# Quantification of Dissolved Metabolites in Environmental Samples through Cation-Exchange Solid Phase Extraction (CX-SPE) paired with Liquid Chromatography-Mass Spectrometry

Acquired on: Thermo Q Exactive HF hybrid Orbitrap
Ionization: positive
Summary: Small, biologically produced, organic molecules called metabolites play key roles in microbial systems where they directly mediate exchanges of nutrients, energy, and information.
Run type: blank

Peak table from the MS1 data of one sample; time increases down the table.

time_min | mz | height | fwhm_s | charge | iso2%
0.52 | 126.077 | 2.8e4 | 7 | - | -
0.52 | 131.162 | 2.7e4 | 81 | - | -
0.52 | 111.081 | 1.8e4 | 18 | - | -
0.52 | 230.118 | 1.7e4 | 19 | - | -
0.53 | 229.118 | 3.5e4 | 86 | - | -
0.53 | 179.064 | 2.5e4 | 30 | - | -
0.53 | 127.061 | 2.4e4 | 18 | - | -
0.55 | 372.961 | 3.1e4 | 77 | - | -
0.55 | 98.080 | 1.5e4 | 8 | - | -
0.57 | 139.050 | 3.4e4 | 87 | - | -
0.57 | 202.216 | 2.0e4 | 8 | - | -
0.57 | 149.117 | 1.8e4 | 14 | - | -
0.58 | 294.032 | 4.3e4 | 110 | - | -
0.58 | 82.945 | 2.4e4 | 18 | - | -
0.58 | 382.200 | 1.6e4 | 11 | - | -
0.58 | 135.032 | 1.5e4 | 8 | - | -
0.60 | 180.159 | 2.9e4 | 76 | - | -
0.60 | 112.095 | 1.8e4 | 6 | - | -
0.61 | 410.183 | 2.1e4 | 20 | - | -
0.61 | 111.081 | 1.7e4 | 6 | - | -
0.61 | 226.210 | 1.5e4 | 9 | - | -
0.61 | 180.109 | 1.5e4 | 11 | - | -
0.63 | 319.054 | 2.5e4 | 65 | - | -
0.63 | 179.118 | 2.3e4 | 32 | - | -
0.63 | 94.053 | 2.0e4 | 14 | - | -
0.63 | 105.074 | 1.9e4 | 16 | - | -
0.63 | 317.171 | 1.8e4 | 9 | - | -
0.63 | 100.040 | 1.6e4 | 6 | - | -
0.63 | 217.089 | 1.5e4 | 13 | - | -
0.63 | 199.049 | 1.4e4 | 9 | - | -
0.63 | 242.284 | 1.4e4 | 10 | - | -
0.64 | 442.274 | 5.6e4 | 81 | - | -
0.64 | 416.020 | 2.6e4 | 76 | - | -
0.64 | 239.149 | 2.5e4 | 81 | - | -
0.64 | 398.994 | 2.4e4 | 55 | - | -
0.64 | 150.112 | 2.1e4 | 25 | - | -
0.64 | 218.211 | 2.0e4 | 22 | - | -
0.64 | 381.238 | 1.8e4 | 5 | - | -
0.64 | 178.986 | 1.7e4 | 25 | - | -
0.64 | 344.228 | 1.6e4 | 9 | - | -
0.64 | 120.056 | 1.5e4 | 15 | - | -
0.66 | 458.024 | 3.4e4 | 78 | - | -
0.66 | 540.535 | 2.9e4 | 80 | - | -
0.66 | 145.076 | 2.8e4 | 78 | - | -
0.66 | 151.032 | 2.2e4 | 31 | - | -
0.66 | 154.134 | 1.9e4 | 8 | - | -
0.66 | 191.129 | 1.8e4 | 6 | - | -
0.66 | 217.107 | 1.6e4 | 4 | - | -
0.66 | 294.133 | 1.6e4 | 16 | - | -
0.66 | 339.088 | 1.4e4 | 8 | - | -
0.68 | 302.305 | 3.8e4 | 91 | - | -
0.68 | 357.967 | 1.9e4 | 16 | - | -
0.68 | 152.071 | 1.4e4 | 13 | - | -
0.69 | 421.233 | 2.0e4 | 9 | - | -
0.71 | 411.260 | 2.6e4 | 79 | - | -
0.71 | 366.210 | 2.1e4 | 11 | - | -
0.71 | 170.096 | 1.5e4 | 12 | - | -
0.71 | 119.086 | 1.3e4 | 6 | - | -
0.72 | 313.143 | 2.1e4 | 37 | - | -
0.72 | 234.185 | 2.1e4 | 17 | - | -
0.72 | 184.181 | 1.5e4 | 4 | - | -
0.72 | 443.032 | 1.5e4 | 11 | - | -
0.74 | 158.081 | 1.9e4 | 17 | - | -
0.75 | 170.117 | 2.4e4 | 49 | - | -
0.75 | 71.050 | 1.9e4 | 8 | - | -
0.77 | 75.995 | 2.3e4 | 13 | - | -
0.77 | 180.113 | 1.9e4 | 48 | - | -
0.80 | 105.045 | 1.2e5 | 9 | - | -
0.80 | 112.062 | 7.3e4 | 14 | - | -
0.80 | 96.056 | 6.7e4 | 18 | - | -
0.80 | 126.077 | 3.9e4 | 13 | - | -
0.80 | 144.081 | 3.7e4 | 57 | - | -
0.80 | 134.096 | 3.7e4 | 24 | - | -
0.80 | 120.056 | 3.6e4 | 24 | - | -
0.80 | 148.112 | 3.4e4 | 60 | - | -
0.80 | 106.065 | 2.8e4 | 13 | - | -
0.80 | 220.169 | 2.3e4 | 41 | - | -
0.80 | 192.175 | 2.1e4 | 9 | - | -
0.80 | 227.690 | 2.0e4 | 5 | - | -
0.80 | 82.053 | 1.9e4 | 20 | - | -
0.82 | 590.063 | 3.8e4 | 45 | - | -
0.82 | 140.143 | 2.3e4 | 27 | - | -
0.82 | 299.160 | 2.1e4 | 21 | - | -
0.82 | 70.041 | 1.9e4 | 11 | - | -
0.82 | 150.128 | 1.8e4 | 6 | - | -
0.82 | 131.081 | 1.7e4 | 7 | - | -
0.83 | 97.051 | 1.9e4 | 9 | - | -
0.83 | 281.149 | 1.8e4 | 20 | - | -
0.83 | 226.108 | 1.8e4 | 10 | - | -
0.83 | 273.253 | 1.6e4 | 8 | - | -
0.83 | 216.124 | 1.6e4 | 10 | - | -
0.85 | 164.107 | 2.5e4 | 27 | - | -
0.85 | 85.051 | 1.8e4 | 8 | - | -
0.85 | 202.108 | 1.4e4 | 6 | - | -
0.86 | 141.102 | 2.5e4 | 22 | - | -
0.86 | 207.124 | 2.5e4 | 69 | - | -
0.86 | 108.056 | 2.2e4 | 20 | - | -
0.86 | 352.259 | 2.1e4 | 37 | - | -
0.86 | 318.300 | 2.0e4 | 16 | - | -
0.86 | 251.985 | 2.0e4 | 14 | - | -
0.86 | 226.211 | 1.8e4 | 12 | - | -
0.86 | 136.112 | 1.8e4 | 13 | - | -
0.88 | 369.101 | 2.2e4 | 24 | - | -
0.88 | 155.081 | 1.9e4 | 7 | - | -
0.88 | 96.058 | 1.9e4 | 57 | - | -
0.88 | 179.126 | 1.8e4 | 11 | - | -
0.88 | 181.108 | 1.7e4 | 6 | - | -
0.90 | 108.045 | 2.2e4 | 26 | - | -
0.90 | 406.056 | 2.1e4 | 78 | - | -
0.90 | 135.102 | 2.0e4 | 23 | - | -
0.90 | 397.140 | 1.5e4 | 8 | - | -
0.90 | 104.107 | 1.5e4 | 8 | - | -
0.91 | 323.056 | 4.7e4 | 81 | - | -
0.91 | 279.159 | 1.7e4 | 7 | - | -
0.91 | 89.035 | 1.7e4 | 8 | - | -
0.91 | 493.327 | 1.6e4 | 8 | - | -
0.91 | 82.066 | 1.5e4 | 14 | - | -
0.93 | 421.048 | 1.7e4 | 14 | - | -
0.94 | 150.091 | 2.3e4 | 12 | - | -
0.94 | 297.192 | 2.2e4 | 14 | - | -
0.94 | 155.118 | 1.9e4 | 13 | - | -
0.94 | 105.034 | 1.6e4 | 12 | - | -
0.94 | 71.050 | 1.6e4 | 6 | - | -
0.96 | 240.142 | 2.2e4 | 24 | - | -
0.96 | 161.096 | 2.1e4 | 17 | - | -
0.96 | 115.050 | 2.0e4 | 29 | - | -
0.96 | 176.118 | 1.7e4 | 8 | - | -
0.97 | 152.118 | 2.1e4 | 26 | - | -
0.97 | 177.113 | 1.9e4 | 12 | - | -
0.97 | 191.129 | 1.6e4 | 8 | - | -
0.99 | 461.139 | 2.2e4 | 68 | - | -
0.99 | 113.046 | 1.5e4 | 5 | - | -
1.01 | 397.398 | 1.8e4 | 10 | - | -
1.02 | 397.973 | 6.2e4 | 83 | - | -
1.02 | 412.390 | 4.3e4 | 83 | - | -
1.02 | 315.300 | 3.3e4 | 41 | - | -
1.02 | 218.211 | 2.3e4 | 30 | - | -
1.02 | 141.113 | 2.2e4 | 17 | - | -
1.02 | 381.109 | 2.1e4 | 38 | - | -
1.02 | 345.180 | 2.0e4 | 43 | - | -
1.02 | 432.387 | 1.8e4 | 8 | - | -
1.02 | 127.050 | 1.8e4 | 22 | - | -
1.02 | 94.053 | 1.7e4 | 18 | - | -
1.02 | 167.118 | 1.6e4 | 10 | - | -
1.04 | 105.074 | 2.0e4 | 9 | - | -
1.04 | 370.186 | 1.9e4 | 13 | - | -
1.04 | 82.049 | 1.8e4 | 10 | - | -
1.04 | 251.985 | 1.8e4 | 13 | - | -
1.04 | 354.336 | 1.3e4 | 8 | - | -
1.05 | 252.025 | 1.8e4 | 13 | - | -
1.05 | 199.049 | 1.6e4 | 14 | - | -
1.07 | 158.096 | 3.7e4 | 70 | - | -
1.07 | 126.077 | 3.0e4 | 10 | - | -
1.07 | 578.274 | 2.7e4 | 65 | - | -
1.07 | 95.050 | 2.5e4 | 24 | - | -
1.07 | 119.086 | 2.0e4 | 13 | - | -
1.07 | 316.321 | 1.8e4 | 30 | - | -
1.08 | 313.176 | 1.2e5 | 143 | 1 | -
1.08 | 420.120 | 7.9e4 | 72 | - | -
1.08 | 329.280 | 3.6e4 | 87 | - | -
1.08 | 236.081 | 3.0e4 | 87 | - | -
1.08 | 331.201 | 2.7e4 | 80 | - | -
1.08 | 366.210 | 2.6e4 | 31 | - | -
1.08 | 135.066 | 1.9e4 | 34 | - | -
1.08 | 145.985 | 1.8e4 | 25 | - | -
1.08 | 100.051 | 1.7e4 | 23 | - | -
1.08 | 130.065 | 1.4e4 | 7 | - | -
1.10 | 178.986 | 1.8e4 | 8 | - | -
1.10 | 226.108 | 1.7e4 | 19 | - | -
1.10 | 167.154 | 1.5e4 | 12 | - | -
1.10 | 439.211 | 1.4e4 | 5 | - | -
1.12 | 213.094 | 1.2e5 | 7 | - | -
1.12 | 226.122 | 2.9e4 | 31 | - | -
1.12 | 212.897 | 2.9e4 | 84 | - | -
1.12 | 244.264 | 2.6e4 | 87 | - | -
1.12 | 151.032 | 1.8e4 | 30 | - | -
1.12 | 156.138 | 1.8e4 | 7 | - | -
1.12 | 202.108 | 1.7e4 | 7 | - | -
1.12 | 240.232 | 1.6e4 | 21 | - | -
1.13 | 143.154 | 1.8e4 | 10 | - | -
1.15 | 62.061 | 1.1e5 | 65 | - | -
1.15 | 245.095 | 1.9e4 | 23 | - | -
1.15 | 124.112 | 1.8e4 | 23 | - | -
1.15 | 61.068 | 1.6e4 | 12 | - | -
1.15 | 416.214 | 1.6e4 | 13 | - | -
1.15 | 352.259 | 1.5e4 | 8 | - | -
1.16 | 369.101 | 2.4e4 | 10 | - | -
1.16 | 230.117 | 1.9e4 | 10 | - | -
1.16 | 383.399 | 1.6e4 | 9 | - | -
1.16 | 308.196 | 1.6e4 | 7 | - | -
1.16 | 106.065 | 1.6e4 | 8 | - | -
1.16 | 228.215 | 1.4e4 | 13 | - | -
1.16 | 300.194 | 1.4e4 | 8 | - | -
1.18 | 164.007 | 5.1e4 | 82 | - | -
1.18 | 355.934 | 4.0e4 | 81 | - | -
1.18 | 421.233 | 2.3e4 | 24 | - | -
1.18 | 340.122 | 1.9e4 | 11 | - | -
1.18 | 256.264 | 1.9e4 | 14 | - | -
1.18 | 158.081 | 1.9e4 | 28 | - | -
1.18 | 152.070 | 1.6e4 | 13 | - | -
